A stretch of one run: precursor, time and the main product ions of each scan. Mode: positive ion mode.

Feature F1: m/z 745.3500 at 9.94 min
687.2998, 10000 | 631.2374, 5479 | 184.0734, 2776 | 745.3479, 1849 | 133.0868, 1543 | 575.1710, 1125 | 125.8776, 670 | 731.2701, 648 | 138.8791, 637 | 276.7802, 630 | 355.6830, 587 | 669.1283, 574 | 221.7593, 547 | 94.9653, 544

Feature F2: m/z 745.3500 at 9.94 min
687.2811, 10000 | 727.6219, 2046 | 728.6158, 1241

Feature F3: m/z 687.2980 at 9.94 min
631.2375, 10000 | 575.1748, 9258 | 387.1503, 8174 | 331.0872, 3411 | 198.9929, 2822 | 519.1120, 1959 | 687.3007, 1863

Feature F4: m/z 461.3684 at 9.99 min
205.1057, 10000 | 206.1117, 9458 | 163.1172, 6465 | 223.1386, 6152 | 162.1110, 2032 | 401.3476, 2015 | 191.1122, 823 | 204.0995, 563 | 400.3410, 531 | 164.1012, 486 | 163.0955, 477

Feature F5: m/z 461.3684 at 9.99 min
223.1374, 10000 | 429.3165, 7031 | 428.4163, 2551 | 205.1189, 2109 | 401.3587, 1842 | 206.1328, 1649 | 443.3816, 1641 | 442.3825, 1093 | 222.2768, 773 | 400.3633, 701

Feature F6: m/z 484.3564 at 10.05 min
466.5368, 10000 | 467.3755, 9504 | 424.4143, 3637

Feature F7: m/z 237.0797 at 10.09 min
219.2309, 10000 | 179.2174, 4023 | 104.1387, 3579 | 177.1330, 2084 | 195.0836, 1975 | 191.1353, 868 | 163.0763, 835 | 95.0903, 766 | 149.1956, 737 | 152.1341, 688 | 205.0479, 634 | 113.1337, 570 | 123.0962, 564 | 139.0305, 563

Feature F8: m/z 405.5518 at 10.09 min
105.0771, 10000

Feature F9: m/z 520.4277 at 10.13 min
461.3037, 10000 | 309.2799, 9688 | 133.0869, 3822 | 163.0159, 3378 | 462.5380, 2751 | 474.3787, 2617 | 280.2852, 2611 | 205.1045, 2514 | 292.0935, 2432 | 177.1155, 2395 | 153.1706, 2245 | 234.2373, 2130 | 225.8550, 2096 | 99.9833, 2025

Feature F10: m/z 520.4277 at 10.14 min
503.4584, 10000 | 502.5749, 5971 | 461.2845, 1936 | 462.3342, 1858 | 460.3418, 1292 | 432.8362, 1277 | 434.9261, 966 | 485.3990, 663 | 484.2777, 643 | 309.3684, 642 | 443.4341, 577 | 433.7759, 530 | 488.4495, 524 | 418.9301, 461

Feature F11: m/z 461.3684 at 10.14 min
205.1056, 10000 | 206.1118, 9224 | 163.1172, 5942 | 223.1386, 5420 | 162.1109, 1847 | 401.3475, 1733 | 204.0996, 695 | 191.1123, 688 | 400.3416, 465 | 164.1010, 445

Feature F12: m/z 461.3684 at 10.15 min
223.1237, 10000 | 429.3329, 7251 | 428.3662, 2306 | 443.3710, 2212 | 205.0713, 2078 | 401.3618, 1978 | 206.1013, 1565 | 442.4408, 1136 | 461.3746, 848 | 400.3430, 643

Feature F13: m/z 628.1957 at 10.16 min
611.4855, 10000 | 610.4051, 3102 | 570.4320, 1923 | 415.3030, 1591 | 568.2815, 1347 | 477.4488, 1179 | 371.0106, 1086 | 543.1405, 873 | 578.2683, 867 | 593.4114, 836 | 564.9531, 766 | 553.8752, 733 | 609.6901, 579 | 223.0841, 555

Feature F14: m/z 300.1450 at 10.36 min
283.2024, 10000 | 282.1785, 4983 | 255.2897, 1811 | 258.2383, 950 | 265.2257, 845 | 263.9868, 830 | 240.2337, 791 | 257.1709, 763 | 254.2911, 724 | 245.0796, 612 | 215.1203, 578 | 168.1454, 569 | 242.0837, 449 | 109.0773, 443

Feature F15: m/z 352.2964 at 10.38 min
114.0625, 10000 | 86.0757, 1520 | 334.1715, 615

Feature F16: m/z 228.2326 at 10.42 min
211.1886, 10000 | 193.0669, 6321 | 175.1929, 3358 | 210.1726, 2550 | 169.1848, 2074 | 170.2011, 1759 | 102.1338, 967 | 116.1252, 551 | 115.0226, 497 | 57.0514, 490 | 191.1260, 413

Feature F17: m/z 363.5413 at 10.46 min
90.1264, 10000 | 311.8409, 3059 | 290.0521, 2861 | 100.8613, 2732 | 358.1098, 2681 | 258.2328, 2637 | 180.1825, 2603 | 252.7709, 2493 | 184.0412, 2427

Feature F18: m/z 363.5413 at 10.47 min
247.2061, 10000 | 347.7172, 9185 | 303.2273, 8140 | 149.1713, 4622 | 307.1635, 4612 | 320.9065, 4570 | 327.3956, 4065 | 304.0922, 2223 | 319.3018, 2062 | 279.1418, 1873 | 235.1990, 1865 | 209.1715, 1785 | 190.1845, 1780 | 151.1063, 1747

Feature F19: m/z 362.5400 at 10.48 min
116.0530, 10000 | 306.1252, 8174 | 345.4206, 4838 | 250.0636, 3908 | 90.1265, 3378 | 345.3428, 2840 | 204.9394, 2027 | 345.3577, 1630 | 285.7556, 1562

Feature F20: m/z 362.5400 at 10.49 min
344.6554, 10000 | 306.0744, 1140 | 116.1298, 426

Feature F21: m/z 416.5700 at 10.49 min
116.0931, 10000 | 116.0532, 909 | 172.1160, 799 | 115.0869, 668

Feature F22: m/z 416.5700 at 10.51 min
116.0491, 10000 | 172.1470, 3545 | 399.3553, 1151 | 283.3096, 595 | 117.0648, 445 | 173.0534, 442

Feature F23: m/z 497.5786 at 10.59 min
465.5049, 10000 | 197.0574, 8267 | 437.4749, 6855 | 137.0178, 1781 | 179.1422, 1357 | 479.2895, 403

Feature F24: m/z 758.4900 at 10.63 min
505.2336, 10000 | 700.0711, 5789 | 699.0797, 3885 | 740.5936, 3520 | 741.5521, 3191 | 701.3345, 2382 | 698.1938, 1912 | 374.3490, 1896 | 673.3101, 1402 | 702.4763, 1199 | 739.7010, 1059 | 429.2285, 978 | 715.5867, 952 | 504.2767, 939

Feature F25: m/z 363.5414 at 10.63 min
116.0528, 10000 | 90.1260, 7505 | 149.0233, 5856 | 281.2545, 3802 | 209.7612, 3799 | 146.8551, 3709 | 356.1440, 3687 | 313.9247, 3684 | 225.2695, 3566 | 99.9911, 3429 | 323.8398, 3367

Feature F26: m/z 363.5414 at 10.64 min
345.4090, 10000 | 247.1150, 1108 | 347.4069, 788 | 303.1725, 747 | 195.1671, 590 | 319.2269, 502 | 305.2809, 428

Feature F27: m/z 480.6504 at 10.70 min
462.7664, 10000 | 134.1135, 7262 | 462.0642, 5983 | 433.6599, 4562 | 168.0607, 719 | 435.8227, 606 | 135.1004, 581 | 422.2893, 494 | 421.3079, 472

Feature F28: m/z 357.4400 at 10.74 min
357.4402, 10000 | 356.4344, 1189 | 357.1480, 716 | 356.3521, 109 | 357.3626, 52

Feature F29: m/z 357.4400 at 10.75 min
357.4396, 10000 | 339.2675, 280 | 297.0728, 75 | 283.2463, 74 | 269.1644, 67 | 311.1611, 61 | 340.1903, 57

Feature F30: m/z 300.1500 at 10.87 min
283.1219, 10000 | 282.2090, 4543 | 240.0980, 1299 | 271.8222, 841 | 258.2941, 716 | 199.1505, 680 | 168.1042, 486 | 267.3136, 475 | 242.2140, 473 | 241.2011, 451 | 259.0268, 430

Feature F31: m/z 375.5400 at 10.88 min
319.1100, 10000 | 98.8575, 3292 | 222.8280, 3018 | 348.6981, 2964 | 168.1684, 2948 | 123.8561, 2714

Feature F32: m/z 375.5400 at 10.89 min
357.3144, 10000 | 358.2177, 6034 | 319.1700, 3308 | 315.2277, 1853 | 359.1833, 1784 | 340.2552, 1662 | 341.2360, 1428 | 317.2672, 1184 | 339.1959, 1161 | 301.2449, 1014 | 298.3664, 958 | 287.1763, 868 | 99.0629, 858 | 263.0312, 807

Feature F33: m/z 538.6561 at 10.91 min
206.1554, 10000 | 146.1119, 5024 | 132.0962, 3901 | 132.1184, 2404 | 238.1819, 1116

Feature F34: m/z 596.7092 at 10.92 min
206.1555, 10000 | 132.0961, 4650 | 146.1125, 4096 | 141.1411, 1335 | 418.9901, 1278 | 140.8562, 1242 | 206.7832, 1240 | 212.0596, 1222 | 194.1979, 1185 | 533.7764, 1153 | 274.8286, 1134 | 132.8398, 1082

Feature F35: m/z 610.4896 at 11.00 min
593.5155, 10000 | 311.3479, 2942 | 592.8745, 1016

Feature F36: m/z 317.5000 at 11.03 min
94.1189, 10000 | 106.1235, 7559 | 277.1906, 6421 | 123.0855, 4863 | 187.1662, 3684 | 108.1375, 3613 | 197.1935, 3154 | 275.3178, 3105 | 188.1633, 3040

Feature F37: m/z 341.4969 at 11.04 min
323.2238, 10000 | 253.1526, 3606 | 281.2610, 2957 | 74.1031, 2883 | 209.1849, 2854 | 285.3344, 2175 | 267.2939, 2107 | 283.2273, 1876 | 295.2354, 1832 | 181.1187, 1440 | 183.1331, 1383 | 223.1687, 1378 | 257.1424, 1370 | 123.1346, 1254

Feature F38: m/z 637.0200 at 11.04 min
581.2437, 10000 | 525.1809, 3921 | 330.2473, 3704 | 329.2438, 2206 | 393.0884, 1512 | 337.0244, 576 | 458.3886, 408

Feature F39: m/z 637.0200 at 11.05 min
581.2449, 10000 | 330.2344, 925 | 619.4319, 835 | 329.2213, 827 | 628.9520, 599 | 525.1819, 570 | 577.3801, 438

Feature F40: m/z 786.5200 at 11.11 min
311.2954, 10000 | 704.6934, 9169 | 480.4409, 5010 | 277.1305, 3730 | 116.1079, 3588 | 555.9963, 3384 | 347.1808, 3079 | 133.9946, 3057 | 391.0727, 3029 | 188.0653, 3001 | 138.1029, 2932 | 595.3227, 2919

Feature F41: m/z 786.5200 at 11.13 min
468.1776, 10000 | 701.3559, 7965 | 568.2535, 7895 | 769.5618, 7370 | 728.4595, 6785 | 704.6346, 5980 | 768.6172, 4795 | 469.2851, 4470 | 726.2334, 3408 | 729.3484, 3177 | 727.2013, 2862 | 350.1617, 2481 | 311.3111, 2412 | 775.1689, 2354

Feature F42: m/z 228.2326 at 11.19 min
211.1838, 10000 | 210.1459, 7719 | 170.0757, 7248 | 193.1482, 6226 | 169.1119, 3230 | 175.1717, 2553 | 186.1768, 2284 | 128.1687, 1023 | 116.1218, 1013 | 192.2110, 901 | 153.0954, 697 | 144.0670, 627 | 184.2211, 612 | 95.1006, 533

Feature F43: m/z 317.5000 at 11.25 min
111.1216, 10000 | 95.1318, 9136 | 94.1208, 4746 | 126.1706, 2805 | 257.0278, 1532 | 80.0954, 1340 | 142.1516, 1318 | 314.2481, 886 | 158.2041, 720 | 299.3147, 633 | 121.1137, 572 | 150.1893, 513 | 171.1572, 509 | 79.0631, 473

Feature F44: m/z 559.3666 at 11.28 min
541.2549, 10000 | 542.3622, 3035 | 499.3506, 1477 | 503.2100, 1410 | 523.4684, 1205 | 501.3274, 1064 | 539.6971, 988 | 524.4653, 959 | 241.0481, 830 | 500.1396, 808 | 550.4023, 697 | 522.6078, 638 | 483.2940, 575 | 429.3287, 550

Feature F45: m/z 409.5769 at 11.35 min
109.1359, 10000 | 378.1786, 551

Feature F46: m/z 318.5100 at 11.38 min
239.2673, 10000 | 110.1252, 3860 | 102.0647, 3040 | 176.2058, 2321 | 208.0963, 2031 | 159.1750, 1803 | 160.8024, 1777 | 166.1960, 1527 | 169.1241, 1444 | 295.1424, 1349 | 76.1008, 1322

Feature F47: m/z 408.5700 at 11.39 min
109.1102, 10000 | 108.1443, 4949 | 347.6706, 442

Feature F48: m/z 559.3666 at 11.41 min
503.2625, 10000 | 541.4500, 1709 | 540.6185, 788 | 542.4451, 502

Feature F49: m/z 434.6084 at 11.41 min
134.1339, 10000

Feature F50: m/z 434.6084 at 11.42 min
134.1330, 10000 | 415.7691, 1005

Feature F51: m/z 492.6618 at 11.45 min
396.3853, 10000 | 475.3529, 7237 | 474.3300, 4075 | 434.7262, 3599 | 433.2508, 3481 | 447.4481, 3338 | 476.3839, 3334 | 461.4807, 2784 | 432.3544, 2618 | 368.4270, 2001 | 405.7835, 1760 | 484.0168, 1733 | 407.0178, 1670 | 483.3064, 1651

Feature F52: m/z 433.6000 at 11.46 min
134.1340, 10000 | 133.1279, 3552

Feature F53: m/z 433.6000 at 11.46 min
415.6584, 10000 | 134.1062, 9248 | 133.1501, 3225 | 414.7852, 745

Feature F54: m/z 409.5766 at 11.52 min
109.1021, 10000 | 110.1054, 2194 | 354.2208, 2045 | 369.1410, 414

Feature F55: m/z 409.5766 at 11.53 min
109.0873, 10000 | 110.0542, 1686 | 391.7019, 667 | 354.1508, 428 | 393.3437, 427

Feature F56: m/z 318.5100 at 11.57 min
95.1284, 10000 | 301.1598, 2529 | 106.1457, 1903 | 300.2794, 1666 | 175.1750, 1589 | 112.0940, 1320 | 270.9667, 1135 | 154.1843, 966 | 297.7566, 812 | 96.1302, 759 | 118.1075, 556 | 157.1036, 541 | 73.0796, 457

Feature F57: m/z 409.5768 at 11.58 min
109.0830, 10000 | 391.2914, 2856 | 354.2048, 1085 | 378.1256, 834 | 392.3672, 571 | 348.8866, 487 | 321.1666, 444 | 351.1368, 426

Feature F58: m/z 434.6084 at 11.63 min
134.1048, 10000 | 417.2632, 3274 | 398.3489, 683 | 375.2285, 506 | 397.2435, 480 | 135.0670, 429

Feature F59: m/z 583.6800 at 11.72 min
525.6099, 10000 | 565.3896, 5262 | 311.3866, 4107 | 524.6456, 3702 | 523.2741, 3489 | 229.1647, 2254 | 566.4066, 1134 | 498.7455, 1087 | 495.4691, 960 | 554.1218, 944 | 479.3711, 931 | 574.9317, 846 | 551.5324, 717 | 253.2270, 652

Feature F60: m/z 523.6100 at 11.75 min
206.1119, 10000 | 205.1056, 8149 | 164.1234, 5776 | 163.1170, 4927 | 224.1447, 4805 | 223.1382, 2181 | 207.1181, 1909 | 204.0994, 1152 | 505.6064, 814 | 133.0848, 666 | 504.5968, 569 | 163.0948, 548 | 191.1120, 548 | 523.6093, 524

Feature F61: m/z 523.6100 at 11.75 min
491.5841, 10000 | 224.1434, 4106 | 490.7289, 3518 | 505.6131, 2384 | 223.1723, 2069 | 206.1311, 2003 | 504.6550, 1846 | 205.1700, 1564 | 164.1350, 414

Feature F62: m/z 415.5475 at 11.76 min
115.0681, 10000

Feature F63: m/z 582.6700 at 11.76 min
524.6064, 10000 | 565.4980, 5598 | 564.4834, 4833 | 523.6270, 4555 | 526.3398, 1776 | 421.4512, 1767 | 525.2392, 1449 | 509.3523, 1243 | 522.4473, 1074 | 481.0778, 1064 | 498.1946, 996 | 520.2476, 979 | 495.2995, 924 | 484.2890, 910

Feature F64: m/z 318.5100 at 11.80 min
95.1051, 10000 | 301.0533, 2637 | 157.0848, 2598 | 300.2318, 2317 | 110.1441, 1208 | 115.1502, 1027 | 164.0614, 971 | 108.1258, 927 | 181.2188, 790 | 252.2084, 761 | 272.9031, 745 | 188.2331, 624 | 187.0439, 573 | 214.2679, 559

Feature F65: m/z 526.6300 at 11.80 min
206.1112, 10000 | 207.1161, 9229 | 164.1234, 6646 | 165.1275, 4934 | 225.1491, 4558 | 205.1056, 3706 | 208.1201, 3633 | 224.1448, 3127 | 226.1530, 2336 | 163.1171, 1670 | 166.1321, 1416 | 507.6102, 941 | 508.6139, 931 | 526.6345, 520

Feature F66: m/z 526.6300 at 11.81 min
494.5591, 10000 | 493.5872, 8262 | 225.1265, 4492 | 507.6091, 4016 | 224.1618, 2764 | 506.6172, 2461 | 207.1034, 2198 | 226.1159, 2141 | 508.6101, 2120 | 206.1252, 2091 | 492.5970, 1971 | 208.0864, 913 | 205.1028, 804 | 164.1150, 574

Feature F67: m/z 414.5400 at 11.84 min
115.0660, 10000

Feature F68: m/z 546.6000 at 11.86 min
529.3839, 10000 | 528.4863, 2318

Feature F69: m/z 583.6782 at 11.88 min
567.4625, 10000 | 525.6326, 6416 | 566.3268, 2722 | 526.4967, 2379 | 371.1740, 1611 | 524.4384, 1337 | 575.3448, 1083 | 426.1823, 933 | 453.3850, 784 | 575.9967, 752 | 397.2761, 747 | 265.0964, 744 | 497.4422, 743 | 498.8293, 736

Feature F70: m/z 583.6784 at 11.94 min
525.4460, 10000 | 523.2472, 9644 | 566.3176, 8323 | 565.2781, 7816 | 567.5215, 5419 | 311.2629, 2797 | 365.1515, 2793 | 351.3541, 2755 | 453.3619, 2395 | 495.3358, 2275 | 548.4355, 2191 | 521.2659, 2059 | 547.6295, 2027 | 219.1831, 2000

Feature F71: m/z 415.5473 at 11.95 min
115.0614, 10000 | 415.5522, 9414 | 116.0339, 822

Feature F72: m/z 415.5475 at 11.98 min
115.0494, 10000

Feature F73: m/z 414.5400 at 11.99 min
115.0798, 10000 | 146.0670, 1759 | 147.0862, 814

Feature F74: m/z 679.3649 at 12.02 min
662.4623, 10000 | 661.5081, 7460 | 619.3078, 4420 | 647.5101, 3448 | 621.4412, 2891 | 643.3712, 1810 | 641.0558, 1307 | 594.5123, 1293 | 616.9905, 996 | 565.3273, 951 | 586.9148, 945 | 605.6238, 853 | 635.3672, 831 | 426.2734, 829

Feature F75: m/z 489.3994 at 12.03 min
205.1060, 10000 | 206.1119, 9907 | 223.1389, 6846 | 163.1174, 6841 | 162.1113, 1971 | 429.3795, 1945 | 191.1125, 815 | 428.3733, 510 | 164.1014, 508 | 163.0957, 502 | 204.1000, 500 | 136.1064, 443 | 192.0966, 418

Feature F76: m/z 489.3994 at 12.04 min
223.1757, 10000 | 457.3704, 7354 | 205.2185, 2805 | 206.1547, 2245 | 429.4309, 2245 | 471.4103, 2006 | 470.4335, 1444 | 428.5240, 948 | 163.2068, 460

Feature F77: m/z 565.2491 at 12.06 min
509.1864, 10000 | 335.1720, 1844 | 271.2144, 1170 | 453.1564, 784 | 279.1009, 586 | 215.1155, 428

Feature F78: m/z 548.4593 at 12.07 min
548.4589, 10000 | 531.5166, 6220 | 490.5221, 3540 | 530.6473, 3450 | 488.2629, 1755 | 489.3553, 1233 | 513.3618, 1116 | 529.3867, 985 | 499.0486, 667 | 509.5581, 656 | 309.7245, 655 | 434.5186, 650 | 396.2757, 610 | 532.3740, 552

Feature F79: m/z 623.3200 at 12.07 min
623.3179, 10000 | 434.1587, 1606 | 435.1608, 1224 | 433.1550, 679 | 147.1173, 213 | 244.9982, 193 | 378.0961, 163 | 377.0917, 113 | 148.1206, 106 | 567.2545, 90 | 379.0981, 90 | 296.1136, 84 | 322.0326, 74 | 246.0014, 68

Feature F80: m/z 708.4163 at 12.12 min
621.4541, 10000 | 690.4019, 9283 | 623.3751, 8201 | 648.3143, 7632 | 691.4915, 7337 | 612.4971, 7024 | 650.5112, 5692 | 407.3157, 5436 | 682.7230, 4097 | 626.5362, 3675 | 664.8798, 3354 | 671.9336, 2658 | 465.2653, 2649 | 592.9619, 2463

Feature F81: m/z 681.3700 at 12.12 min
622.3122, 10000 | 672.8875, 4849 | 621.4051, 4434 | 663.4222, 2443 | 500.5337, 1481 | 623.3682, 1433 | 501.4081, 1054 | 262.3156, 1024 | 639.3734, 717 | 596.3463, 701 | 664.6125, 685 | 518.5582, 606 | 637.4880, 590 | 636.6857, 540

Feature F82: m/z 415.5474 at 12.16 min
115.0196, 10000

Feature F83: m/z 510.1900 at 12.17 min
237.0800, 10000 | 510.1901, 8394 | 239.0765, 8008 | 454.1275, 4436 | 223.0525, 3220 | 238.0808, 2947 | 224.0557, 2612 | 280.1183, 1125 | 279.1144, 913 | 453.1261, 545 | 313.0961, 531 | 398.0728, 516

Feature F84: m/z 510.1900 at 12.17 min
461.1251, 10000 | 454.1427, 2524 | 239.0794, 1117 | 237.1570, 916 | 238.1069, 503 | 453.2514, 483

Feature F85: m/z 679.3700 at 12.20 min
662.6353, 10000 | 661.5942, 7296 | 588.1389, 3075 | 619.4608, 2340 | 671.3275, 2017 | 585.8962, 1923 | 597.6335, 1683 | 621.5091, 1498 | 649.2214, 1408 | 532.3818, 1373 | 594.4517, 1287 | 409.1714, 1268 | 586.6809, 1186 | 592.8819, 1159

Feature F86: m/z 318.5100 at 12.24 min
95.1250, 10000 | 301.1805, 5361 | 300.0843, 2817 | 239.2008, 2632 | 157.1736, 2075 | 256.1715, 1631 | 258.1392, 1421 | 169.1654, 1317 | 154.1989, 1266 | 296.6843, 1032 | 236.9153, 905 | 99.0967, 823 | 147.1373, 739 | 243.2017, 736

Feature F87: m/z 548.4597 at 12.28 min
531.3701, 10000 | 530.3077, 9298 | 488.2249, 3266 | 490.1706, 3069 | 513.2801, 2429 | 463.0200, 2427 | 512.1795, 2304 | 489.1466, 2284 | 491.1645, 2191 | 504.4944, 1623 | 505.1834, 1566 | 542.8678, 1258 | 540.0908, 1251 | 463.8842, 1235

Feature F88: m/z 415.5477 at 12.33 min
115.0565, 10000 | 172.0660, 721

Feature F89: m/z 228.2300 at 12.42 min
211.1751, 10000 | 210.1357, 6032 | 170.0394, 5690 | 169.1391, 2091 | 224.7980, 1227 | 182.1219, 1041 | 186.1454, 961 | 122.1367, 864 | 226.0911, 863 | 140.9444, 688 | 200.2452, 652 | 145.1056, 578 | 138.1216, 478 | 196.1545, 456

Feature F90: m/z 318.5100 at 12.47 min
111.1417, 10000 | 301.2230, 4707 | 157.1304, 3154 | 300.2395, 2332 | 97.1355, 1445 | 99.1146, 1307 | 78.1096, 728 | 259.1489, 683 | 289.1009, 658 | 278.2839, 642 | 243.2099, 586 | 268.1728, 573 | 265.2952, 540 | 155.2032, 407

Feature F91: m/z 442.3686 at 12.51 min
424.3008, 10000 | 425.1868, 6348 | 313.0979, 4888 | 369.2807, 4790 | 357.2213, 4697 | 382.2225, 4434 | 384.1912, 3376 | 385.1691, 1791 | 383.1002, 1763 | 406.3056, 1541 | 354.3434, 1282 | 122.0510, 1114 | 257.1815, 992 | 315.1342, 931

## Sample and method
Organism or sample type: Homo sapiens
Mass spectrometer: LTQ Velos ETD
This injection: clinical group: reference population, no known metabolic disease; material: cerebrospinal fluid; method: LC-MS/MS lipidomics, positive mode
Project: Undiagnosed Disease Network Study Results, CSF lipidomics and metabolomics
